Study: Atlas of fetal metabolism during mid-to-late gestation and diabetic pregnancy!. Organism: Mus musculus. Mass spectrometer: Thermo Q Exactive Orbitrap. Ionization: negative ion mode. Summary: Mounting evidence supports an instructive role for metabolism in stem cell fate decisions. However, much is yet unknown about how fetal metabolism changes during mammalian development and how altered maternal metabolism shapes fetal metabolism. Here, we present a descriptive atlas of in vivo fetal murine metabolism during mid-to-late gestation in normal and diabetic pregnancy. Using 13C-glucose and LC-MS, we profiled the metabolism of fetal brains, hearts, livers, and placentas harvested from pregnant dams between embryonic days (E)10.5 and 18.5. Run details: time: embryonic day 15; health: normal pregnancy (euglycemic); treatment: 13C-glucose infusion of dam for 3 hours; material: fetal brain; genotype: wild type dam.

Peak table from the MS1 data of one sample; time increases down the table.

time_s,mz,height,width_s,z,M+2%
594,492.0845,4.1e4,13,-,-
594,187.9943,3.4e4,26,-,-
594,75.7707,2.8e4,20,-,-
594,244.0452,2.7e4,19,-,-
594,341.0292,2.2e4,13,-,-
594,262.9620,2.1e4,26,-,-
594,196.9276,1.8e4,20,-,-
594,213.0772,1.7e4,271,-,-
594,205.1586,1.6e4,194,-,-
594,140.9766,1.6e4,16,-,-
594,224.9147,1.5e4,13,-,-
594,286.0122,1.3e4,20,-,-
598,330.0219,1.3e5,20,-,-
598,516.0853,1.1e5,13,-,-
598,168.9797,7.8e4,20,-,-
598,303.2238,4.8e4,23,-,-
598,513.1202,4.5e4,23,-,-
598,338.0651,3.7e4,17,-,-
598,195.0067,2.9e4,17,-,-
598,182.9792,2.7e4,67,-,-
598,184.9522,2.7e4,116,-,-
598,194.9047,1.9e4,20,-,-
598,322.0432,1.7e4,17,-,-
598,123.9006,1.4e4,70,-,-
598,91.0490,1.3e4,30,-,-
601,753.0816,3.6e4,26,-,-
601,182.9292,3.4e4,190,-,-
601,829.0756,3.2e4,26,-,-
601,116.0702,2.2e4,565,-,-
604,165.0390,1.6e5,33,-,-
604,731.1005,1.5e5,29,1,13
604,271.0563,1.1e5,16,-,-
604,298.0236,7.1e4,43,-,-
604,569.5500,5.4e4,19,2,-
604,611.1017,4.2e4,19,-,-
604,303.0285,4.1e4,16,-,-
604,306.5730,4.0e4,19,-,-
604,334.0251,4.0e4,16,-,-
604,184.0600,2.7e4,52,-,-
604,807.0965,2.6e4,19,-,-
604,140.0702,2.4e4,75,-,-
604,182.9792,2.4e4,104,-,-
604,853.2080,2.0e4,16,-,-
604,824.1444,1.9e4,13,-,-
604,671.0556,1.5e4,13,-,-
604,185.0804,1.4e4,170,-,-
608,182.9910,1.0e5,32,-,-
608,917.2174,1.0e5,13,2,-
608,333.0274,8.4e4,16,2,-
608,655.1077,7.7e4,26,1,-
608,649.0964,6.8e4,23,1,29
608,380.0139,6.4e4,26,-,-
608,928.2087,5.7e4,16,2,-
608,318.0930,5.4e4,23,-,-
608,966.2056,4.9e4,13,2,-
608,152.7869,3.9e4,16,-,-
608,203.0423,3.7e4,16,-,-
608,822.2305,3.7e4,23,-,-
608,248.0225,3.6e4,40,-,-
608,977.1968,3.4e4,13,2,-
608,304.0603,3.3e4,20,-,-
608,623.1241,3.0e4,13,-,-
608,640.1010,3.0e4,16,-,-
608,184.9517,3.0e4,106,-,-
608,70.3483,2.8e4,16,-,-
608,200.9851,2.8e4,40,-,-
608,639.1024,2.8e4,13,-,-
608,630.1161,2.3e4,13,-,-
608,144.0288,2.0e4,13,-,-
608,78.7924,1.8e4,16,-,-
608,939.1997,1.8e4,13,-,-
608,281.2669,1.6e4,36,-,-
611,588.0728,1.7e5,16,1,-
611,182.9547,9.5e4,61,-,-
611,254.9808,7.1e4,20,-,-
611,744.0815,7.1e4,20,1,-
611,175.9973,5.9e4,16,-,-
611,371.5370,5.3e4,20,2,-
611,184.9666,4.6e4,19,-,-
611,393.0781,4.5e4,16,-,-
611,610.7513,4.5e4,23,-,-
611,293.5333,3.9e4,16,-,-
611,205.0340,2.8e4,26,-,-
611,152.5332,2.2e4,19,-,-
611,320.0610,2.1e4,13,-,-
611,622.1265,1.9e4,13,-,-
611,671.1186,1.8e4,20,-,-
611,679.1043,1.4e4,16,-,-
614,353.0033,1.8e5,16,-,-
614,356.3862,8.9e4,20,3,-
614,554.1211,7.0e4,16,1,28
614,209.9747,6.3e4,23,-,-
614,94.9915,5.7e4,58,-,-
614,267.0379,5.1e4,20,-,-
614,89.0090,3.7e4,13,-,-
614,132.9935,2.8e4,16,-,-
614,88.9953,2.4e4,16,-,-
614,348.9152,2.4e4,13,-,-
614,546.0729,2.2e4,13,-,-
614,182.9761,2.1e4,63,-,-
614,720.1069,2.0e4,20,2,-
614,208.9458,1.8e4,17,-,-
617,288.9488,1.8e5,20,-,-
617,262.9525,1.8e5,20,-,-
617,204.9977,1.7e5,33,-,-
617,610.1110,1.4e5,16,-,-
617,182.8982,1.0e5,34,-,-
617,186.9637,9.1e4,23,-,-
617,714.2421,8.2e4,20,1,-
617,270.9382,5.7e4,20,-,-
617,304.0778,5.0e4,17,-,-
617,304.5521,4.5e4,20,-,-
617,287.9524,4.4e4,20,-,-
617,366.9256,3.3e4,20,-,-
617,281.0144,3.2e4,20,-,-
617,351.0559,2.8e4,20,-,-
617,812.2161,2.7e4,17,-,-
617,110.9685,2.4e4,13,-,-
617,116.9814,2.0e4,27,-,-
617,736.2254,2.0e4,13,-,-
617,289.9484,1.9e4,13,-,-
617,274.0563,1.5e4,17,-,-
621,246.0610,1.7e5,17,-,-
621,247.0563,1.4e5,20,1,-
621,182.9547,8.6e4,65,-,-
621,201.1345,8.4e4,26,-,-
621,313.0031,8.1e4,43,-,-
621,365.0350,7.4e4,20,-,-
621,300.0385,4.9e4,20,-,-
621,228.9201,4.9e4,20,-,-
621,340.9294,3.4e4,17,-,-
621,184.9332,3.4e4,30,-,-
621,228.0502,2.9e4,14,-,-
621,390.9802,2.8e4,39,-,-
621,244.9516,2.7e4,14,-,-
621,312.0067,2.3e4,36,-,-
621,96.9545,2.1e4,17,-,-
624,138.9692,2.1e5,20,-,-
624,166.9737,1.6e5,17,-,-
624,344.0281,1.1e5,13,-,-
624,96.9482,6.3e4,10,-,-
624,401.0486,5.8e4,14,-,-
624,395.0864,4.4e4,24,-,-
624,359.0391,2.9e4,14,-,-
624,229.0456,2.6e4,26,-,-
624,208.9364,2.5e4,14,-,-
624,169.9839,1.8e4,14,-,-
624,336.0494,1.8e4,14,-,-
627,252.9139,2.4e5,17,-,-
627,196.9220,2.0e5,13,-,-
627,348.9015,1.3e5,13,1,-
627,216.9176,1.0e5,24,-,-
627,264.9418,9.8e4,13,-,-
627,288.9863,9.7e4,21,-,-
627,308.0470,7.3e4,20,-,-
627,271.9240,7.0e4,13,-,-
627,158.9331,6.9e4,20,-,-
627,272.9212,6.1e4,13,-,-
627,96.9834,6.1e4,17,-,-
627,272.9135,5.5e4,20,-,-
627,254.9030,4.9e4,17,-,-
627,96.9333,4.5e4,17,-,-
627,97.9580,4.4e4,13,-,-
627,330.8911,4.4e4,13,-,-
627,238.8999,3.8e4,20,-,-
627,196.9313,3.3e4,13,-,-
627,306.9969,3.3e4,13,-,-
627,232.8824,3.3e4,17,-,-
627,175.9359,2.9e4,13,-,-
627,152.9162,2.8e4,17,-,-
627,218.9039,2.8e4,13,-,-
627,238.8909,2.8e4,13,-,-
627,136.9386,2.6e4,17,-,-
627,298.0356,2.4e4,13,-,-
627,134.9145,2.3e4,17,-,-
627,224.9052,2.3e4,17,-,-
627,96.9616,2.3e4,17,-,-
627,180.9414,2.0e4,13,-,-
627,136.9511,2.0e4,17,-,-
627,184.9684,1.8e4,24,-,-
627,314.8951,1.7e4,17,-,-
627,218.9432,1.7e4,13,-,-
627,320.0173,1.6e4,13,-,-
627,96.9462,1.5e4,14,-,-
627,96.9642,1.5e4,21,-,-
627,339.0255,1.4e4,13,-,-
627,236.9110,1.4e4,13,-,-
631,94.9915,6.2e4,17,-,-
631,254.9903,4.8e4,21,-,-
631,336.0150,3.3e4,17,-,-
631,275.0166,2.9e4,27,-,-
631,273.0009,2.1e4,17,-,-
631,298.0452,1.5e4,27,-,-
631,232.8919,1.4e4,21,-,-
634,545.1151,1.7e4,14,-,-
638,251.9609,2.3e5,27,2,-
638,113.0139,1.4e5,11,-,-
638,290.9667,3.6e4,14,-,-
638,220.5037,3.3e4,17,-,-
638,362.0498,3.1e4,24,-,-
638,463.9833,2.7e4,24,-,-
638,445.0254,2.6e4,21,1,-
638,252.9593,2.2e4,27,-,-
638,308.9774,2.2e4,48,-,-
638,561.9733,1.9e4,21,-,-
638,486.9726,1.8e4,21,-,-
638,624.8875,1.7e4,21,-,-
638,289.9896,1.7e4,17,-,-
638,290.9932,1.7e4,14,-,-
638,586.0587,1.7e4,21,-,-
638,240.9760,1.5e4,21,-,-
638,602.9184,1.4e4,21,-,-
638,158.9234,1.3e4,17,-,-
641,176.0180,1.7e5,21,-,-
641,130.0212,1.7e5,21,-,-
641,296.9991,1.0e5,28,-,-
641,372.9691,9.4e4,24,-,-
641,87.0072,9.4e4,38,-,-
641,131.0245,9.0e4,21,-,-
641,402.9934,8.7e4,27,1,-
641,295.9960,8.7e4,31,-,-
641,177.0216,7.4e4,21,-,-
641,85.0280,7.2e4,38,-,-
641,463.9979,6.9e4,24,-,-
641,293.9964,6.1e4,31,1,27
641,191.0258,5.5e4,31,-,-
641,192.0309,4.9e4,28,-,-
641,114.0173,4.9e4,31,-,-
641,374.9758,4.8e4,21,1,-
641,373.9717,4.6e4,21,-,-
641,191.0070,4.5e4,31,-,-
641,214.9948,4.1e4,24,-,-
641,192.0292,3.9e4,31,-,-
641,213.9919,3.7e4,21,-,-
641,191.0547,3.5e4,38,-,-
641,193.0325,3.1e4,31,-,-
641,371.9732,3.0e4,21,-,-
641,191.0000,2.9e4,31,-,-
641,86.0312,2.7e4,24,-,-
641,180.5203,2.7e4,17,-,-
641,191.0326,2.6e4,31,-,-
641,602.9029,2.4e4,24,-,-
641,310.9666,2.3e4,24,-,-
641,323.0275,2.1e4,24,-,-
641,520.9057,2.0e4,24,-,-
641,115.0207,1.9e4,21,-,-
641,487.9763,1.8e4,21,-,-
641,300.9491,1.8e4,31,-,-
641,178.0247,1.7e4,17,-,-
641,198.9165,1.5e4,125,-,-
641,89.0138,1.4e4,17,-,-
641,522.9392,1.4e4,21,-,-
644,112.0106,2.3e5,28,-,-
644,212.9881,9.3e4,24,-,-
644,213.0005,8.8e4,28,-,-
644,230.9987,8.7e4,24,-,-
644,604.0676,7.0e4,21,1,-
644,366.0252,6.1e4,21,-,-
644,247.0087,4.8e4,24,-,-
644,215.0076,4.7e4,24,-,-
644,298.0025,3.8e4,28,-,-
644,233.0057,3.6e4,21,-,-
644,526.9077,3.4e4,28,-,-
644,232.0021,3.4e4,24,-,-
644,88.0104,3.3e4,24,-,-
644,310.9775,3.3e4,21,1,-
644,234.9827,3.3e4,24,-,-
644,214.0038,3.3e4,28,-,-
644,176.9347,3.1e4,77,-,-
644,607.0777,3.0e4,14,1,-
644,606.0741,2.8e4,17,-,-
644,217.0143,2.5e4,17,-,-
644,215.9983,1.9e4,13,-,-
644,216.0106,1.8e4,17,-,-
644,246.9761,1.8e4,24,-,-
644,610.0877,1.8e4,14,-,-
644,312.9842,1.6e4,21,-,-
644,299.0055,1.5e4,28,-,-
644,235.9861,1.4e4,17,-,-
648,262.0560,1.0e5,24,-,-
648,190.9899,9.4e4,38,-,-
648,191.0475,9.2e4,42,-,-
648,192.9546,6.1e4,34,-,-
648,191.9502,5.6e4,21,-,-
648,193.0549,3.9e4,42,-,-
648,192.0511,3.9e4,42,-,-
648,191.0302,3.8e4,28,-,-
648,190.9820,3.7e4,35,-,-
648,193.0942,3.4e4,34,-,-
648,252.9809,2.7e4,24,-,-
648,191.0041,2.4e4,24,-,-
648,202.0093,2.2e4,21,-,-
648,193.0370,1.8e4,21,-,-
648,192.9895,1.7e4,28,-,-
648,332.9595,1.6e4,28,-,-
648,191.9872,1.5e4,21,-,-
648,232.9964,1.5e4,13,-,-
648,236.9893,1.5e4,21,-,-
648,193.9997,1.4e4,31,-,-
648,253.9840,1.3e4,21,-,-
651,191.0874,9.9e4,31,-,-
651,192.0913,4.1e4,31,-,-
651,191.9927,3.6e4,28,-,-
651,404.1300,3.0e4,14,-,-
655,338.9875,2.3e5,31,1,9
655,175.0234,9.8e4,38,-,-
655,205.0339,5.9e4,24,-,-
655,190.9506,5.5e4,38,-,-
655,216.9272,4.9e4,124,-,-
655,193.0968,4.3e4,31,-,-
655,194.1007,1.8e4,31,-,-
655,345.0077,1.7e4,38,-,-
658,481.9755,1.6e5,28,1,-
658,174.9456,1.3e5,117,-,-
658,94.9915,7.9e4,28,-,-
658,249.1441,5.0e4,21,-,-
658,190.9860,3.5e4,38,-,-
658,193.0525,2.7e4,34,-,-
658,525.0172,2.6e4,14,-,-
658,128.0702,2.6e4,28,-,-
658,341.9976,2.2e4,31,-,-
658,238.9095,2.1e4,104,-,-
658,244.0455,2.0e4,28,-,-
658,187.1439,1.7e4,21,-,-
658,278.9197,1.4e4,94,-,-
658,260.4742,1.4e4,17,-,-
662,251.4688,7.9e4,24,-,-
662,190.9933,4.3e4,34,-,-
662,326.0594,4.1e4,17,-,-
662,402.0546,3.6e4,17,-,-
662,503.9429,3.4e4,28,-,-
662,264.9744,1.7e4,21,-,-
662,234.9126,1.6e4,70,-,-
665,304.0601,9.6e4,17,-,-
665,286.0672,5.2e4,17,-,-
665,189.1234,4.5e4,21,-,-
665,325.0337,2.7e4,18,-,-
665,582.0249,2.1e4,14,-,-
665,370.0190,1.8e4,24,-,-
669,464.0717,2.3e5,17,1,16
669,231.0305,1.9e5,21,-,-
669,231.5322,1.4e5,17,2,-
669,484.0473,1.1e5,21,1,-
669,248.0225,1.0e5,28,-,-
669,182.8954,8.6e4,90,-,-
669,252.9235,4.5e4,70,-,-
669,486.0538,3.5e4,21,-,-
669,204.0322,3.4e4,24,-,-
669,249.0259,3.1e4,24,-,-
669,250.0292,3.0e4,28,-,-
669,560.0420,2.7e4,14,-,-
669,506.0283,2.6e4,18,-,-
669,467.0815,1.9e4,14,-,-
669,487.0570,1.9e4,18,-,-
669,356.8967,1.3e4,104,-,-
669,210.5390,1.3e4,14,-,-
672,422.0862,1.8e5,18,1,13
672,131.0811,1.0e5,28,-,-
672,116.9814,3.9e4,25,-,-
672,196.9276,3.5e4,104,-,-
672,161.0076,3.2e4,17,-,-
672,182.9979,2.5e4,83,-,-
672,444.0681,2.2e4,14,-,-
672,251.0403,1.7e4,21,-,-
676,386.0323,4.6e4,21,-,-
676,184.9883,3.0e4,55,-,-
676,305.0469,2.2e4,21,-,-
676,220.8987,1.5e4,90,-,-
676,167.9429,1.4e4,101,-,-
676,432.1242,1.4e4,14,-,-
679,182.9909,9.0e4,49,-,-
679,159.8925,4.0e4,28,-,-
679,296.0077,2.2e4,66,-,-
682,238.8691,1.8e5,25,-,-
682,237.8702,1.6e5,28,-,-
682,234.8712,1.4e5,28,-,-
682,242.8719,1.0e5,25,-,-
682,239.8705,9.8e4,28,-,-
682,236.8694,9.1e4,31,-,-
682,235.9526,6.5e4,76,-,-
682,162.8920,5.7e4,28,-,-
682,316.8463,3.7e4,25,-,-
682,160.8912,3.6e4,28,-,-
682,156.8934,3.5e4,25,-,-
682,315.8474,3.3e4,25,-,-
682,312.8483,2.9e4,25,-,-
682,286.0123,2.7e4,101,-,-
682,161.8926,2.3e4,28,-,-
682,164.8940,2.3e4,28,-,-
682,158.8917,2.2e4,28,-,-
682,260.8915,2.1e4,101,-,-
682,317.8472,2.0e4,32,-,-
682,208.9336,2.0e4,69,-,-
682,314.8465,1.9e4,21,-,-
686,170.9956,1.3e5,93,-,-
686,302.0509,5.5e4,21,-,-
686,318.8471,4.8e4,25,-,-
686,411.0884,3.8e4,45,1,-
686,320.8496,2.2e4,17,-,-
686,258.8909,1.9e4,87,-,-
